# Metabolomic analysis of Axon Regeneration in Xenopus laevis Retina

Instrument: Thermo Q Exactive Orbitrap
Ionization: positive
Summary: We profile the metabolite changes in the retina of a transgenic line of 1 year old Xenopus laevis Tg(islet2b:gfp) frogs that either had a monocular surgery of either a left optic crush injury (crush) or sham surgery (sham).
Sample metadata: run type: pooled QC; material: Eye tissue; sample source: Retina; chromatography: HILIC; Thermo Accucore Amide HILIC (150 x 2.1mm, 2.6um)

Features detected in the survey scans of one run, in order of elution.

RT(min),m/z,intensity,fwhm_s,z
14.93,341.267,1.3e5,3,-
14.93,270.279,1.3e5,3,-
14.93,226.952,1.3e5,3,-
14.93,321.131,1.3e5,3,-
14.93,511.086,1.3e5,3,1
14.93,329.194,1.2e5,3,1
14.93,318.279,1.2e5,3,-
14.93,403.193,1.2e5,5,1
14.93,453.210,1.2e5,3,-
14.93,685.393,1.2e5,3,1
14.93,330.316,1.2e5,3,-
14.93,315.178,1.1e5,3,-
14.93,314.306,1.1e5,3,-
14.93,280.300,1.1e5,3,-
14.93,94.066,1.1e5,5,-
14.93,389.251,1.1e5,4,-
14.93,158.154,1.1e5,3,-
14.93,173.079,1.0e5,5,-
14.93,327.251,1.0e5,3,-
14.93,449.288,1.0e5,3,1
14.93,104.105,1.0e5,4,-
14.93,348.326,9.9e4,3,-
14.93,373.220,9.8e4,3,-
14.93,254.284,9.7e4,3,-
14.93,160.133,9.7e4,3,-
14.93,328.233,9.6e4,5,-
14.93,157.170,9.3e4,4,-
14.93,309.227,9.3e4,4,-
14.93,669.419,9.1e4,4,1
14.93,172.170,9.1e4,3,-
14.93,347.183,9.1e4,3,-
14.93,116.144,9.0e4,3,-
14.93,729.419,8.8e4,3,1
14.93,108.081,8.7e4,5,-
14.93,158.964,8.7e4,3,-
14.93,507.330,8.5e4,3,1
14.93,481.262,8.5e4,5,-
14.93,509.288,8.3e4,3,-
14.93,355.282,8.2e4,3,-
14.93,342.337,8.1e4,3,-
14.93,291.217,8.0e4,4,-
14.93,174.185,7.8e4,3,-
14.93,611.356,7.6e4,3,-
14.93,425.288,7.6e4,3,-
14.93,150.128,7.6e4,3,-
14.93,231.121,7.5e4,3,-
14.93,339.130,7.4e4,3,-
14.93,497.236,7.3e4,3,-
14.93,129.139,7.3e4,3,-
14.93,329.173,7.2e4,3,-
14.93,186.186,7.1e4,3,-
14.93,202.180,7.0e4,3,-
14.93,222.170,7.0e4,4,-
14.93,136.112,7.0e4,4,-
14.93,228.269,6.9e4,3,-
14.93,665.466,6.9e4,5,-
14.93,118.087,6.9e4,3,-
14.93,320.295,6.7e4,3,-
14.93,551.356,6.7e4,4,1
